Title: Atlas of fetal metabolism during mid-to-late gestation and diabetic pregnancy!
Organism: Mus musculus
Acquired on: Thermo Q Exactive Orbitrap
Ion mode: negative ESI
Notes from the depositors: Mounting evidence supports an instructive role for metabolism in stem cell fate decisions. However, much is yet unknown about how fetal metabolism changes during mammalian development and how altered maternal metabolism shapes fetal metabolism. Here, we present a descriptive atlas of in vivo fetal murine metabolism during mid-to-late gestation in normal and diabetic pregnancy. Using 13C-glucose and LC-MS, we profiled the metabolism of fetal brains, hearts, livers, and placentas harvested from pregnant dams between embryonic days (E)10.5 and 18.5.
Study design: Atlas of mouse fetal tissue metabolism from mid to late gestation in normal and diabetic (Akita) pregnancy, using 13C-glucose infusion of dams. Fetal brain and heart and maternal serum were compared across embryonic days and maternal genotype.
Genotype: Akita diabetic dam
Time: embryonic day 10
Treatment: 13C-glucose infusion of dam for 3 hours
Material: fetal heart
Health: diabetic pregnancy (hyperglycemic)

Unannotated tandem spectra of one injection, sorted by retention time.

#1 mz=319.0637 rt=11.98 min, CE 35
145.097|100.0 154.947|21.9 172.957|16.7

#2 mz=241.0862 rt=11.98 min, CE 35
78.958|2.9 109.040|3.1 145.097|100.0 214.911|2.2

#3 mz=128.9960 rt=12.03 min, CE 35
58.993|79.1 68.995|66.7 80.895|1.6 85.028|9.7 118.960|1.6 128.996|100.0

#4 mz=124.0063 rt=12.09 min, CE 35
79.956|35.5 124.007|100.0

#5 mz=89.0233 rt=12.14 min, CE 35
60.992|2.5 71.013|2.9 73.010|5.2 81.073|1.9 89.023|100.0

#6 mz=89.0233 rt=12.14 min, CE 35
59.013|29.9 71.013|10.4 72.992|17.7 74.990|100.0

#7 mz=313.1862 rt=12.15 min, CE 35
145.097|100.0

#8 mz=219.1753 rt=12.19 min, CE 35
99.970|1.0 145.097|1.1 145.976|1.3 215.035|2.8 219.175|100.0

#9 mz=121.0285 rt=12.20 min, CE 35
66.902|1.7 93.033|5.0 94.992|21.7 121.028|100.0

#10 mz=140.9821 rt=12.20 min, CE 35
74.993|26.5 78.958|1.3 112.987|53.4 140.982|100.0

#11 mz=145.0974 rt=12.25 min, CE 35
56.995|2.2 145.097|100.0

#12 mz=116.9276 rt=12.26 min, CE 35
60.992|9.2 72.969|3.6 73.028|5.0 74.993|3.9 99.925|15.7 116.928|100.0

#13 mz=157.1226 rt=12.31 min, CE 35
74.993|4.5 78.958|5.5 90.970|63.2 113.060|5.7 128.970|1.9 133.017|2.5 157.123|100.0

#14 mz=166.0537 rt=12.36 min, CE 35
79.956|33.7 80.964|3.0 122.024|1.9 122.032|1.6 166.054|100.0

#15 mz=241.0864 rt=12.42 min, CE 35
94.971|5.5 131.081|7.5 145.097|100.0 214.910|7.3 225.026|16.4

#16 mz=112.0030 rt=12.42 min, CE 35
68.013|4.6 79.890|2.4 84.008|13.7 112.003|100.0

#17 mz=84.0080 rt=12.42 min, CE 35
50.043|93.7 56.305|100.0

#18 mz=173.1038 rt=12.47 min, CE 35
131.082|100.0 154.947|6.8 156.077|3.6 173.104|5.5

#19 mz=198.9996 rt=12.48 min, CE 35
58.993|22.1 67.018|8.5 68.995|25.2 111.008|9.9 128.996|100.0 146.987|15.0 180.942|4.2

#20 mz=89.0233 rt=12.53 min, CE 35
71.013|3.5 73.010|3.9 86.971|2.8 89.023|100.0

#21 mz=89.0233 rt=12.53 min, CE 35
59.013|33.5 72.992|11.7 74.990|100.0 75.961|16.1

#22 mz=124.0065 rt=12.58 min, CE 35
79.956|38.6 87.924|32.1 124.006|100.0

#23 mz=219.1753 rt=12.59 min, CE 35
219.083|1.1 219.132|0.6 219.141|0.9 219.175|100.0 219.220|0.8 219.256|1.2

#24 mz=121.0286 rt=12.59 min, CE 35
79.894|1.8 93.033|8.7 94.992|29.2 106.982|2.5 121.028|100.0

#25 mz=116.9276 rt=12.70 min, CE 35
59.013|1.0 60.992|13.2 72.969|6.5 73.028|8.5 74.993|7.0 84.098|0.7 90.970|0.7 94.071|0.8 99.925|15.6 116.927|100.0

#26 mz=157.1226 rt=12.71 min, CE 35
74.993|8.6 78.958|4.7 90.970|100.0 90.993|2.3 113.060|4.8 133.017|3.8 138.942|2.2 157.123|95.9

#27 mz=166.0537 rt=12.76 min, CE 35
79.956|30.7 80.964|2.2 122.032|0.7 166.054|100.0

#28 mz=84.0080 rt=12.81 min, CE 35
50.555|64.2 65.724|100.0 69.579|88.1 70.194|78.4

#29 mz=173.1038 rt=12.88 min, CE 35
131.082|100.0 154.947|17.0 154.959|5.6 156.077|3.6 173.104|5.3

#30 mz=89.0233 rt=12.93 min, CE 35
59.013|2.6 73.010|4.4 73.929|2.3 82.077|2.4 89.023|100.0

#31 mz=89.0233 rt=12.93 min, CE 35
55.794|11.1 55.796|9.4 56.116|8.9 56.432|8.3 58.389|8.3 58.464|8.1 59.013|22.7 60.748|9.1 61.565|10.0 71.138|10.1 74.990|100.0 75.961|14.5 77.221|11.2

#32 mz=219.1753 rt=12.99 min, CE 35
78.958|0.8 219.175|100.0

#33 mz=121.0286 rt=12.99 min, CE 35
72.101|2.3 93.033|7.6 94.992|36.4 121.028|100.0

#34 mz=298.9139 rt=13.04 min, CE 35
58.022|2.3 61.017|2.3 78.957|2.4 214.913|18.3 232.924|8.1 280.877|2.2 280.903|100.0 298.914|17.3

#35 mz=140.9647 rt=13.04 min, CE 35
74.993|100.0 117.040|3.6 140.965|3.8

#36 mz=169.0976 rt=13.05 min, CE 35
71.013|10.0 72.027|8.2 123.013|7.8 125.096|12.3 169.098|100.0

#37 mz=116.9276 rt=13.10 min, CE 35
53.947|0.6 56.949|0.5 60.992|19.8 72.969|7.5 73.028|9.2 74.993|8.6 90.970|1.9 99.925|16.8 103.848|0.8 116.928|100.0

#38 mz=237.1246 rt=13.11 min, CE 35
59.013|3.5 60.088|3.2 65.065|2.8 78.958|6.9 117.924|3.1 121.028|3.7 166.053|26.7 169.164|3.9 193.134|10.7 218.911|10.9 235.023|3.6 237.125|100.0

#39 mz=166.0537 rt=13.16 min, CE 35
79.956|36.1 79.976|0.7 80.964|3.2 122.032|1.2 166.054|100.0

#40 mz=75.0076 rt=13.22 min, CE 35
72.992|4.1 75.008|100.0

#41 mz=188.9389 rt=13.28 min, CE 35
51.968|3.2 56.995|66.5 59.984|14.7 74.992|4.8 82.974|5.3 99.042|6.9 114.964|12.5 148.063|4.6 148.961|24.6 162.960|5.2 187.104|4.2 188.939|100.0

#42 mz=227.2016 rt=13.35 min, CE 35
53.551|3.3 67.686|3.2 91.245|5.1 97.667|3.6 111.746|3.8 129.003|4.0 227.202|100.0

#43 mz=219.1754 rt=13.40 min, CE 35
78.958|0.6 219.175|100.0

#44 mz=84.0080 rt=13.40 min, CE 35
55.761|90.9 65.381|88.5 68.370|100.0 68.420|94.5

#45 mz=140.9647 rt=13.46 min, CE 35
74.993|100.0 117.040|3.8

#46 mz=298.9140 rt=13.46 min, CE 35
76.038|2.5 78.958|3.8 103.056|2.4 174.028|2.7 214.914|20.9 232.923|12.5 280.903|100.0 298.914|16.6

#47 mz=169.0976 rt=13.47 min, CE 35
61.990|6.0 125.096|14.4 150.938|6.8 151.167|6.9 169.097|100.0

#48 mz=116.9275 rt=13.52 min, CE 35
59.013|1.6 60.992|24.0 72.969|10.1 73.028|13.8 74.993|12.2 90.970|2.6 99.925|17.1 100.113|1.1 116.927|100.0

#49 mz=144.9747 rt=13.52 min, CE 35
56.995|100.0 60.992|16.4 83.049|12.3 99.042|6.4 100.984|18.9 101.060|10.7 122.956|5.8

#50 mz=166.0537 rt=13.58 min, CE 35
79.956|34.8 80.964|2.8 166.054|100.0

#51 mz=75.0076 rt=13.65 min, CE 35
72.992|5.9 75.008|100.0

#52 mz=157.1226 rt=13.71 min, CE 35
74.993|6.9 78.958|3.8 90.947|2.4 90.970|100.0 113.060|2.7 133.018|3.9 157.123|51.6

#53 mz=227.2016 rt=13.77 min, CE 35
63.444|3.3 69.502|3.7 70.016|3.2 91.245|3.4 101.609|3.6 110.297|3.8 214.210|3.9 227.202|100.0

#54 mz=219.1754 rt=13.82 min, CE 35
78.958|0.5 174.982|0.7 219.175|100.0

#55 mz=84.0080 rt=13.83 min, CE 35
60.430|97.9 72.031|98.1 76.121|100.0

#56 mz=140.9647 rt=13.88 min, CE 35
56.995|2.1 74.993|100.0 117.039|2.7 140.964|4.6

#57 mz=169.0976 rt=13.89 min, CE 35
125.096|14.2 169.098|100.0

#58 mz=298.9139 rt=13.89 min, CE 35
67.980|3.8 78.958|24.6 88.947|3.5 94.995|4.2 214.913|24.2 221.783|3.8 232.924|7.8 280.904|100.0 298.914|13.1

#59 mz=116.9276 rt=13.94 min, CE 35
59.013|1.4 60.992|33.3 72.969|9.8 73.028|14.7 74.993|10.4 87.059|1.2 90.970|1.8 99.007|1.8 99.925|14.6 116.928|100.0

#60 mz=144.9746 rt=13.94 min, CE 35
56.995|100.0 60.992|10.2 68.902|4.1 99.042|9.4 100.984|19.9 101.060|10.4 111.845|4.3

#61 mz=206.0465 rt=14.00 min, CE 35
55.677|2.1 72.293|2.3 79.956|5.4 91.243|3.4 117.322|2.4 138.237|2.6 138.248|2.5 166.054|100.0 186.496|2.4

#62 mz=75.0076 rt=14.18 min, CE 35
51.037|1.8 53.834|1.8 55.124|1.8 72.992|4.5 75.008|100.0

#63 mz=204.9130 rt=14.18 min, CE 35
54.992|7.0 56.995|94.0 59.984|23.9 114.964|19.3 116.086|9.3 120.971|21.2 204.913|100.0
